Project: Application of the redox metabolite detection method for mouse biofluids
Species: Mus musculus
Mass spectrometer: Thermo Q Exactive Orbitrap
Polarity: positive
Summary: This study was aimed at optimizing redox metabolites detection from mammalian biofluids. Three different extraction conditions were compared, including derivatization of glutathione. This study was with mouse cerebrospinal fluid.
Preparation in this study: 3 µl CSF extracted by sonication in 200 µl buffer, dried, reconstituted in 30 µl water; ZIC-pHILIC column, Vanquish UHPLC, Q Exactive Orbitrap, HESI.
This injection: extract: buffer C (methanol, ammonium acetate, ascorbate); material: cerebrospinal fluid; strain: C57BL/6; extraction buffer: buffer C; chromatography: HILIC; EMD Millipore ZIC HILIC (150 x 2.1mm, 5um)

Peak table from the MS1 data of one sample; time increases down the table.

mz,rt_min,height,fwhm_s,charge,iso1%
780.710,20.08,1.6e4,12,-,-
352.899,20.11,4.6e4,48,-,-
714.764,20.11,2.1e4,8,-,-
188.129,20.11,1.8e4,23,-,-
758.722,20.13,2.8e4,15,-,-
782.731,20.13,2.4e4,11,-,-
630.780,20.13,2.2e4,12,-,-
608.802,20.13,2.2e4,8,-,-
374.856,20.16,6.4e4,18,-,-
568.783,20.16,6.4e4,14,-,-
502.812,20.16,5.9e4,15,-,-
226.936,20.16,5.7e4,23,-,-
546.792,20.16,5.3e4,20,-,-
139.050,20.16,4.0e4,47,-,-
454.842,20.16,4.0e4,21,-,-
418.856,20.16,3.3e4,18,-,-
674.746,20.16,3.2e4,20,-,-
440.838,20.16,2.9e4,18,-,-
480.820,20.16,2.9e4,20,-,-
284.920,20.16,2.7e4,27,-,-
464.843,20.16,2.6e4,26,-,-
412.866,20.16,2.5e4,11,-,-
194.154,20.16,1.9e4,18,-,-
87.044,20.16,1.6e4,9,-,-
262.143,20.16,1.3e4,14,-,-
462.820,20.18,8.0e4,17,-,-
652.757,20.18,4.3e4,20,-,-
334.873,20.18,4.2e4,21,-,-
586.784,20.18,3.7e4,23,-,-
608.775,20.18,2.8e4,17,-,-
346.894,20.18,2.6e4,14,-,-
330.876,20.18,2.5e4,14,-,-
500.818,20.18,2.0e4,11,-,-
562.766,20.18,1.9e4,29,-,-
480.856,20.18,1.8e4,9,-,-
278.269,20.18,1.5e4,11,-,-
428.842,20.18,1.3e4,11,-,-
139.018,20.21,4.1e4,29,-,-
306.902,20.21,3.0e4,15,-,-
524.820,20.21,2.1e4,11,-,-
436.840,20.21,2.0e4,20,-,-
366.868,20.21,1.9e4,18,-,-
539.163,20.21,1.4e4,9,-,-
74.098,20.23,2.6e4,18,-,-
126.091,20.23,1.9e4,15,-,-
500.869,20.23,1.7e4,14,-,-
141.102,20.23,1.6e4,23,-,-
312.891,20.23,1.6e4,18,-,-
137.025,20.23,1.5e4,12,-,-
143.070,20.23,1.3e4,15,-,-
478.793,20.26,3.0e4,17,-,-
174.112,20.26,1.5e4,12,-,-
88.112,20.26,1.4e4,12,-,-
155.047,20.26,1.1e4,15,-,-
146.925,20.28,8.2e4,41,-,-
268.901,20.28,3.6e4,11,-,-
302.902,20.28,3.4e4,14,-,-
584.757,20.28,2.2e4,17,-,-
518.786,20.28,2.1e4,20,-,-
141.066,20.28,2.0e4,20,-,-
252.889,20.28,1.8e4,18,-,-
292.882,20.28,1.8e4,15,-,-
75.093,20.28,1.8e4,26,-,-
224.912,20.31,4.3e4,17,-,-
390.830,20.31,3.4e4,21,-,-
430.823,20.31,3.3e4,15,-,-
144.043,20.31,2.0e4,12,-,-
143.081,20.31,1.9e4,33,-,-
322.294,20.31,1.7e4,20,-,-
412.822,20.33,4.6e4,27,-,-
127.050,20.33,2.3e4,32,-,-
240.930,20.36,2.4e4,23,-,-
406.804,20.36,2.0e4,32,-,-
227.200,20.36,2.0e4,14,-,-
247.226,20.36,1.7e4,29,-,-
221.074,20.36,1.5e4,24,-,-
372.829,20.38,5.5e4,32,-,-
324.859,20.38,4.3e4,44,-,-
512.768,20.38,1.4e4,8,-,-
284.867,20.41,4.9e4,41,-,-
251.054,20.41,3.0e4,44,-,-
222.917,20.41,2.6e4,36,-,-
182.024,20.41,2.4e4,35,-,-
404.824,20.41,2.3e4,45,-,-
237.169,20.41,2.1e4,42,-,-
243.980,20.41,2.0e4,23,-,-
550.217,20.41,1.7e4,39,-,-
164.107,20.41,1.4e4,26,-,-
187.096,20.43,1.9e4,45,-,-
200.128,20.43,1.6e4,17,-,-
209.069,20.43,1.5e4,9,-,-
284.222,20.43,1.4e4,11,-,-
403.305,20.43,1.3e4,20,-,-
316.870,20.46,2.0e4,32,-,-
416.373,20.46,1.7e4,21,-,-
211.108,20.46,1.2e4,17,-,-
196.938,20.48,4.3e4,47,-,-
340.833,20.48,2.9e4,32,-,-
268.863,20.48,2.8e4,27,-,-
280.162,20.48,1.8e4,29,-,-
